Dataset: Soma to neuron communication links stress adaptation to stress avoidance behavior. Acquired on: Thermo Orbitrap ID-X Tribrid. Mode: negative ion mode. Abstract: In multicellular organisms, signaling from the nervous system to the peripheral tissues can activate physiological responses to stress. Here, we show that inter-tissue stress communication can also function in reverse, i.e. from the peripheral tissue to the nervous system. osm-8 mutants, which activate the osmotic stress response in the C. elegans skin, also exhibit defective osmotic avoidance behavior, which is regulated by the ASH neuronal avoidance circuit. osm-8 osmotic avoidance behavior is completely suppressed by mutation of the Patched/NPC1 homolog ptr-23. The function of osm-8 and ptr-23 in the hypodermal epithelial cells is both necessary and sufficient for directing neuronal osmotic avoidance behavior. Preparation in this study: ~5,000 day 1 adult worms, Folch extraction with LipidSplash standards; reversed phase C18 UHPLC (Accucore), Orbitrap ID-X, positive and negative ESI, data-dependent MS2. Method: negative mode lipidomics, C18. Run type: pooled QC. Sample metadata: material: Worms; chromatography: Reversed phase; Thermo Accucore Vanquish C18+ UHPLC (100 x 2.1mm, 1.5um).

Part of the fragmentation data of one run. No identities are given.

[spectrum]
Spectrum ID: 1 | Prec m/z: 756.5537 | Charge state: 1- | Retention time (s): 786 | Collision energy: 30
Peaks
	231.7405(17)
	267.2323(100)
	279.2338(56)
	281.2497(89)
	397.1300(15)
	756.5595(64)

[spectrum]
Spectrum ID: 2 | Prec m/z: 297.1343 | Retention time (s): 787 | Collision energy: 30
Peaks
	158.9010(82)
	253.2189(100)

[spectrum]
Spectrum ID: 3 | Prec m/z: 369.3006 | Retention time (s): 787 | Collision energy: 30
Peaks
	59.0139(100)
	276.1490(59)
	281.2524(65)
	311.2607(59)
	351.2982(72)

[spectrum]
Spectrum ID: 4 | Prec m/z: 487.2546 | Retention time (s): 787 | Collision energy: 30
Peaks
	59.0140(100)
	92.9551(33)
	141.9348(30)
	211.8396(44)
	348.3085(36)

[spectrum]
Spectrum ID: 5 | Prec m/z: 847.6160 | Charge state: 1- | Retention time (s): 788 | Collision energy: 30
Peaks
	168.0437(4)
	281.2485(79)
	281.2856(6)
	282.2519(100)
	283.2551(53)
	284.2586(13)
	428.0272(3)
	772.5766(7)
	773.5807(29)

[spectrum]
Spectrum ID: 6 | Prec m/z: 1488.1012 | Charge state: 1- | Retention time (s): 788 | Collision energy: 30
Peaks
	255.2334(15)
	267.2328(100)
	268.2365(6)
	281.2489(40)
	321.1890(3)
	702.5056(19)
	728.5253(20)
	799.8010(4)

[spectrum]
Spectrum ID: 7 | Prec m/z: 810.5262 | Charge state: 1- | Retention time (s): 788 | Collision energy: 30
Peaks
	95.0570(6)
	267.2332(100)
	281.2475(56)
	286.1879(7)
	303.2330(32)
	340.6539(7)
	728.5292(37)

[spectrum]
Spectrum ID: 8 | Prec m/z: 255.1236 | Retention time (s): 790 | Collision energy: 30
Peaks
	241.3059(61)
	255.1251(100)

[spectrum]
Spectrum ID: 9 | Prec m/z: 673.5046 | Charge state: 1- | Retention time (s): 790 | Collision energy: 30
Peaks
	107.7297(84)
	114.3758(91)
	132.5564(100)
	195.3824(95)
	208.7102(91)
	300.2430(83)

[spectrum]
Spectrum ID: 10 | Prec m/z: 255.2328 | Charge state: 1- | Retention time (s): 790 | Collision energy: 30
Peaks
	87.0082(1)
	255.2325(100)

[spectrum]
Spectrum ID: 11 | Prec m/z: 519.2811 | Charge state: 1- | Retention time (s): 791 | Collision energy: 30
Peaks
	59.0139(100)
	86.9308(46)
	97.0661(52)
	102.9817(48)
	113.0608(82)
	143.0946(52)
	147.0377(49)

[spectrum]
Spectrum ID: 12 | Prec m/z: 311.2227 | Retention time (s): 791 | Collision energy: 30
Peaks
	103.9366(24)
	145.0127(29)
	223.2064(42)
	229.1570(23)
	267.1968(46)
	311.2234(100)

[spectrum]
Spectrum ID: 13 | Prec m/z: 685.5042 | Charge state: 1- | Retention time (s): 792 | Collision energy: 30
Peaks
	82.0480(94)
	230.1510(87)
	341.8425(90)
	665.5039(100)

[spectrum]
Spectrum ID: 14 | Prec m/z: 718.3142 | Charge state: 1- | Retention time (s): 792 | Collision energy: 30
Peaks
	267.2325(100)
	268.2371(91)
	269.2477(28)
	270.2513(42)
	533.4270(13)

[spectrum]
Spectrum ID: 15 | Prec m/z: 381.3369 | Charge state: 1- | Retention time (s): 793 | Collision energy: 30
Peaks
	96.3236(14)
	115.2933(16)
	134.1056(14)
	252.3934(13)
	350.6585(14)
	381.3386(100)

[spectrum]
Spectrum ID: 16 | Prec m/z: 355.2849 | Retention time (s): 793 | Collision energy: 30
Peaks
	59.0140(59)
	87.0086(56)
	230.1274(45)
	355.2852(100)

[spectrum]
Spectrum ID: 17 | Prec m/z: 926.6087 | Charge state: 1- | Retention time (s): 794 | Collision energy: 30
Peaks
	141.0168(100)
	212.3469(3)
	281.2510(10)
	919.1645(3)

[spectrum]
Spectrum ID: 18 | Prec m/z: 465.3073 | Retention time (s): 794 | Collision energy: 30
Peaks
	59.0139(100)
	104.8820(32)
	359.0075(34)
	405.2908(32)

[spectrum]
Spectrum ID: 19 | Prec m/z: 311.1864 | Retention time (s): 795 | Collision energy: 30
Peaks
	267.1986(100)

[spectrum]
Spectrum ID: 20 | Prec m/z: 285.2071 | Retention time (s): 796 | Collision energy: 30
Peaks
	59.0139(82)
	78.9453(22)
	87.0087(36)
	121.0302(21)
	285.2054(100)

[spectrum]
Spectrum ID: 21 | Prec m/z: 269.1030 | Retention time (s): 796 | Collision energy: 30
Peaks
	234.1254(100)

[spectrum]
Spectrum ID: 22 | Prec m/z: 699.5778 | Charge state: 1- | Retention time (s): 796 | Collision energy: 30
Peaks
	113.8725(55)
	169.0031(55)
	246.1651(63)
	253.2180(98)
	279.2348(100)
	280.2370(88)

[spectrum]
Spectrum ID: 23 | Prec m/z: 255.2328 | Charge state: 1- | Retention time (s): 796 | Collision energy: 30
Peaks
	87.0086(1)
	255.2325(100)

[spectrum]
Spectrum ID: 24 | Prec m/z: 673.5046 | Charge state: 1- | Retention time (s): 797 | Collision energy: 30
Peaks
	88.1661(84)
	96.3059(96)
	112.1307(86)
	112.5129(80)
	141.9059(86)
	468.8099(100)

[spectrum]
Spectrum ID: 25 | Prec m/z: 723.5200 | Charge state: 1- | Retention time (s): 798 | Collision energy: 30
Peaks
	97.0656(2)
	275.2018(23)
	279.2330(100)
	281.2496(3)
	303.2330(2)
	444.2894(4)
	462.2985(9)
	466.3315(4)

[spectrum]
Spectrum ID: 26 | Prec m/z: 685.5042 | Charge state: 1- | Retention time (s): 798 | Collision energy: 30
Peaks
	78.6822(98)
	95.5477(99)
	119.2469(98)
	180.5138(95)
	182.7973(100)
	272.6332(82)
	324.4746(96)

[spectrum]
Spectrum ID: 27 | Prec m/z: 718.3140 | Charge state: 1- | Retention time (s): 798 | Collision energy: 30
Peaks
	112.1278(49)
	267.2357(59)
	268.2351(100)
	484.0497(41)
	667.6868(45)

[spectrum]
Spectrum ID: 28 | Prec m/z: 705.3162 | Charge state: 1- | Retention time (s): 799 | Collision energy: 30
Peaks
	324.1817(31)
	453.6771(32)
	561.2037(100)
	629.2606(39)
	645.2917(73)

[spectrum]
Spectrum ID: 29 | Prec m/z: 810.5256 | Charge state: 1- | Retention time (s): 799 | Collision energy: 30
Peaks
	116.0621(5)
	253.2172(12)
	267.2342(17)
	269.2487(37)
	279.2332(100)
	280.2373(6)
	281.2503(16)
	291.9856(5)
	293.2856(5)
	295.2669(9)
	636.1686(5)
	728.5287(26)

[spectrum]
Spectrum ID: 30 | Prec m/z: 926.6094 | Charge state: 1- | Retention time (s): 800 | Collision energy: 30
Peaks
	141.0169(100)
	281.2489(7)
	332.0508(3)
	481.5413(3)

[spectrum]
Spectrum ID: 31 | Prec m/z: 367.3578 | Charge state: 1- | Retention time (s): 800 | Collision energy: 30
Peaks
	329.9416(1)
	367.3584(100)

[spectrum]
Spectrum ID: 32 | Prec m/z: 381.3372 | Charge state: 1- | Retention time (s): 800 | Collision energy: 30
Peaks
	63.5757(11)
	91.1369(11)
	381.3399(100)

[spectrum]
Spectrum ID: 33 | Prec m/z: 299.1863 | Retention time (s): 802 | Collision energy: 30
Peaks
	57.0349(25)
	59.0140(70)
	87.0089(50)
	146.9509(26)
	162.1381(28)
	168.0656(24)
	217.0043(30)
	229.0123(24)
	237.1875(24)
	299.1883(100)

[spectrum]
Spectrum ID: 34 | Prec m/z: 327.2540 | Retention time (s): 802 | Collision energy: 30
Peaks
	59.0140(58)
	113.0608(25)
	191.8017(16)
	327.2571(100)

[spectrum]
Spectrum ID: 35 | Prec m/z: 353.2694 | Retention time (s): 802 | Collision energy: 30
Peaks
	95.0070(59)
	127.0407(76)
	223.2384(90)
	303.2715(77)
	306.6989(60)
	353.2670(100)

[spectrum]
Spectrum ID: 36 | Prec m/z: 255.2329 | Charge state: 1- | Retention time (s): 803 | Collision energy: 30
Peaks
	87.0087(1)
	255.2325(100)

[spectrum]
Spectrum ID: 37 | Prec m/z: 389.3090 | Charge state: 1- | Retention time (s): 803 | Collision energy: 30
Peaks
	59.0138(100)
	87.0088(12)
	187.8111(4)
	329.1610(6)

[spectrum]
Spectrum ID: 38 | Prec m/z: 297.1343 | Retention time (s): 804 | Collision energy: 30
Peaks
	131.8688(100)

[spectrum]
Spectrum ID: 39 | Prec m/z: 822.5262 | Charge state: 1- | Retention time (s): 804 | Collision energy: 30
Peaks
	136.0913(10)
	226.8302(10)
	277.2177(100)
	279.3387(11)
	281.2500(23)
	283.2651(40)
	436.0573(12)
	740.5151(19)
	760.9725(11)

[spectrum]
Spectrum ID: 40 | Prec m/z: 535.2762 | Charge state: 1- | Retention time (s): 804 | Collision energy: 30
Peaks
	59.0138(100)
	85.1139(76)
	99.0447(66)
	113.0603(88)
